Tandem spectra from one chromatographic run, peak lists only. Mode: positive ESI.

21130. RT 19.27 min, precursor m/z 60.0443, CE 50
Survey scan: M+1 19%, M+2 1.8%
strong (>30%): 43.018 60.044

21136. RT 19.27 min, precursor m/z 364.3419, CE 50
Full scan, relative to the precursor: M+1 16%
strong (>30%): 66.216 72.512 96.849 114.228 170.416 192.124 225.709

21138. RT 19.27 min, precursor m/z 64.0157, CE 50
strong (>30%): 41.703 41.982 42.331 43.529 43.868 44.003 44.596 45.114 46.122 46.143 46.484 48.999 49.373 51.055 52.029 54.239 55.619 57.354 61.776 61.780

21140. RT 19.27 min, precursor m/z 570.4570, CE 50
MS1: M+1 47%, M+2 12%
strong (>30%): 71.038 82.097 87.016 89.060 99.883

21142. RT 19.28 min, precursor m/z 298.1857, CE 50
strong (>30%): 50.905 63.023 65.962 74.040 81.025 82.090 84.931 85.004 86.895 90.094 110.996 143.931 149.140 161.798 212.956 216.864 262.136 282.313 286.715 292.913 293.108

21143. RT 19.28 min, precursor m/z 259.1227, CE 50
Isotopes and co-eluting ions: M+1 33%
strong (>30%): 52.077 61.633 75.218 81.460 101.219 106.451 107.753 125.229 167.073

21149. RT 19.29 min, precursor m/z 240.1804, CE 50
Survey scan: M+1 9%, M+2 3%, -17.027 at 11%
strong (>30%): 54.386 92.825 98.727 98.811 100.095 118.075 129.477 155.347

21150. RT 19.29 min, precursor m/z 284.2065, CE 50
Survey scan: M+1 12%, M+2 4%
strong (>30%): 70.545 94.121 144.796 269.975

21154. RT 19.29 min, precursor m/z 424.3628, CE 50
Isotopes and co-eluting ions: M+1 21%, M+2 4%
strong (>30%): 55.998 195.194 295.671

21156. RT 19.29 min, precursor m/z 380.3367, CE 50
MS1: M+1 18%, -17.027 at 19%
strong (>30%): 57.581 146.511 149.824 162.553

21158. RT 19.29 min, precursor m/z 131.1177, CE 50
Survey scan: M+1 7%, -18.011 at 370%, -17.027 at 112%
strong (>30%): 131.118
medium (5-30%): 131.163

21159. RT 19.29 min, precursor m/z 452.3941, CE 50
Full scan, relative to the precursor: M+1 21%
strong (>30%): 81.075 89.060 98.925 245.088

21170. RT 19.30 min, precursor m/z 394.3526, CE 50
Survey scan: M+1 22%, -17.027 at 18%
strong (>30%): 54.055 54.960 103.114 181.189 182.156

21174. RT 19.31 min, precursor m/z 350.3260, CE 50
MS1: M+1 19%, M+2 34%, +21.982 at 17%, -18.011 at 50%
strong (>30%): 80.114 329.305

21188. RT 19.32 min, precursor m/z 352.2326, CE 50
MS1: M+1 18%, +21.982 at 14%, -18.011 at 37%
strong (>30%): 96.333 153.097 292.187

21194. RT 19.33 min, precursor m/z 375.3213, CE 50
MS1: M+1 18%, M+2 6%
strong (>30%): 60.461 65.259 71.425 78.978 165.152 180.014 213.722

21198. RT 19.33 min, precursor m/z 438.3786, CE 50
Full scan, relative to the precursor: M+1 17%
strong (>30%): 60.017 79.852 89.060 127.101 220.550 225.506

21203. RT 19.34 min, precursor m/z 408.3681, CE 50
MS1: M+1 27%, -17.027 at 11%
strong (>30%): 55.432 75.505 172.056

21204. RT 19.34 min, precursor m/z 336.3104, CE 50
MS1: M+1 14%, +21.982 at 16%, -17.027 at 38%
strong (>30%): 51.283 59.694 80.533 109.330 139.119 176.837

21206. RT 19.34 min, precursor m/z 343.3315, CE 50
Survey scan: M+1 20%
strong (>30%): 97.903 285.685

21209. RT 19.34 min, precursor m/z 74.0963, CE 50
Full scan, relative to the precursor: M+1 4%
strong (>30%): 74.096
medium (5-30%): 46.065

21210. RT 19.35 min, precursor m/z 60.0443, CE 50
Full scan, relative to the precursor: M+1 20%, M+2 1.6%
strong (>30%): 43.018 60.044

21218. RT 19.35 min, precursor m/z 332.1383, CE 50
strong (>30%): 58.065 91.054
medium (5-30%): 240.268

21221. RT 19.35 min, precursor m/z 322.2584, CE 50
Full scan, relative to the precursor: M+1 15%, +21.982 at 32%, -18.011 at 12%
strong (>30%): 52.547 57.792 59.623 89.754 100.698 210.343

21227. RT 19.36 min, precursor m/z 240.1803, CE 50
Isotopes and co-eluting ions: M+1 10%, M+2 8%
strong (>30%): 64.418 94.360 105.268 121.886 137.557

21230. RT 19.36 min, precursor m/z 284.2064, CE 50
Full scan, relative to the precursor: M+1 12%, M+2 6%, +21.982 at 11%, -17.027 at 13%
strong (>30%): 56.383 61.638 63.710 95.822 179.909

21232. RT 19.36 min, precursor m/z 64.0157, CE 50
strong (>30%): 41.870 45.039

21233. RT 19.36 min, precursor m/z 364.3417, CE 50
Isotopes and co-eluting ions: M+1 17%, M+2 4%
strong (>30%): 55.371 101.439 116.178 162.985 250.576

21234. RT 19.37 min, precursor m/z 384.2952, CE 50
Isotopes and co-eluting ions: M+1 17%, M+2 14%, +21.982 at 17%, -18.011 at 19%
strong (>30%): 59.049 70.521 171.249

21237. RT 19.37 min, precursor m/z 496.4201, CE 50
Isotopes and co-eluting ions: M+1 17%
strong (>30%): 138.173 145.468 156.176 270.665 281.920

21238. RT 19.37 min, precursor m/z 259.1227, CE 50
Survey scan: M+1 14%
strong (>30%): 52.948 58.053 98.119 167.073

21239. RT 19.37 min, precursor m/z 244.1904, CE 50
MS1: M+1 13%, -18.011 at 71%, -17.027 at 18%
strong (>30%): 59.913 59.932 70.043 74.912 75.081 79.065 81.009 81.962 82.949 84.935 88.862 92.953 105.975 117.052 138.097 142.955 142.971 148.193 153.926 167.937 194.131 209.125 211.759

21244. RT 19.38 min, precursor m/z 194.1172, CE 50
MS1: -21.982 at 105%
strong (>30%): 58.065 135.043 194.117
medium (5-30%): 172.137

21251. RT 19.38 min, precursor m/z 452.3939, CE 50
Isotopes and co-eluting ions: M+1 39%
strong (>30%): 86.587 89.060 134.546 178.689 270.875 363.464

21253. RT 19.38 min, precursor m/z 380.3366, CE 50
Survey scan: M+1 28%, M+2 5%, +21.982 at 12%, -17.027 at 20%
strong (>30%): 89.060 161.123 180.921 264.920

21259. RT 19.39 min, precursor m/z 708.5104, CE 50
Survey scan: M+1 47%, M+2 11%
strong (>30%): 327.077 383.140 439.202 495.266 551.327 607.388
medium (5-30%): 251.046 265.306

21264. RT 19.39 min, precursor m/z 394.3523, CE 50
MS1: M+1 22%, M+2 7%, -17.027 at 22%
strong (>30%): 63.823 84.666 85.170 104.164 387.298 394.348

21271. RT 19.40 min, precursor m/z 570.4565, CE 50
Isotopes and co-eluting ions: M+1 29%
strong (>30%): 75.424 94.533 153.479 252.084

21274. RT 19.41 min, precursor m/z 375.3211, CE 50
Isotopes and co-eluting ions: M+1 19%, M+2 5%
strong (>30%): 66.554 90.537 112.145 132.683 319.490

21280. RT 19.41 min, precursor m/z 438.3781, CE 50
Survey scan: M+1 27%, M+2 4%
strong (>30%): 89.060 132.088 173.924 316.350

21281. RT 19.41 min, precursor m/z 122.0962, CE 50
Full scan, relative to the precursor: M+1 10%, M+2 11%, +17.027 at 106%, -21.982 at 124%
strong (>30%): 122.096
medium (5-30%): 80.990

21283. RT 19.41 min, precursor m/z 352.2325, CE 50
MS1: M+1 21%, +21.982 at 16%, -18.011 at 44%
strong (>30%): 51.858 54.237 60.183 74.548 105.987 147.923 315.570

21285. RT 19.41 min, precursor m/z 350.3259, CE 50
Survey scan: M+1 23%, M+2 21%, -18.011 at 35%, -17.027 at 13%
strong (>30%): 63.672 69.716 159.762 266.739

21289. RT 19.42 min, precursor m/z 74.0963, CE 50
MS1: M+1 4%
strong (>30%): 74.096
medium (5-30%): 46.065

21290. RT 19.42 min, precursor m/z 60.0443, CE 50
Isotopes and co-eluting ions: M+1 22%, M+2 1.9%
strong (>30%): 43.018 60.044
weak (<5%): 42.034

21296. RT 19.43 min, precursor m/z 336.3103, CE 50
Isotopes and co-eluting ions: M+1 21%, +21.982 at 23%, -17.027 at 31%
strong (>30%): 52.127 65.372 151.094 159.018 162.910

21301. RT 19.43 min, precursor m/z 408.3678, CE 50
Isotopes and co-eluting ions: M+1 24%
strong (>30%): 75.946 112.893 189.818 246.941

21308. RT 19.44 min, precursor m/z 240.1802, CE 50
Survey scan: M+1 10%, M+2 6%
strong (>30%): 59.090 64.984 65.035 65.943 74.014 80.087 104.062 113.079 120.856 124.117 159.001 166.916 169.873 173.784 173.866 185.119 185.962 201.211 202.212 229.051

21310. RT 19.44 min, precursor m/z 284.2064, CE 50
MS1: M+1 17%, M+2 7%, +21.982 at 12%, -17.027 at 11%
strong (>30%): 63.031 72.408 92.708 216.359 270.989

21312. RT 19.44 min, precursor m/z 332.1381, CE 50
strong (>30%): 58.065 91.054
medium (5-30%): 240.268

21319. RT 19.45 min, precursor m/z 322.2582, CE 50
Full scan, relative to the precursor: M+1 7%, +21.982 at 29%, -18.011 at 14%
strong (>30%): 90.959 120.982 168.970 209.940

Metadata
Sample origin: Homo sapiens (uninfected)
MS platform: Thermo Orbitrap Exploris 240
Material: red blood cells
Time: 8 h
Health: uninfected
Treatment: vehicle (DMSO)
Run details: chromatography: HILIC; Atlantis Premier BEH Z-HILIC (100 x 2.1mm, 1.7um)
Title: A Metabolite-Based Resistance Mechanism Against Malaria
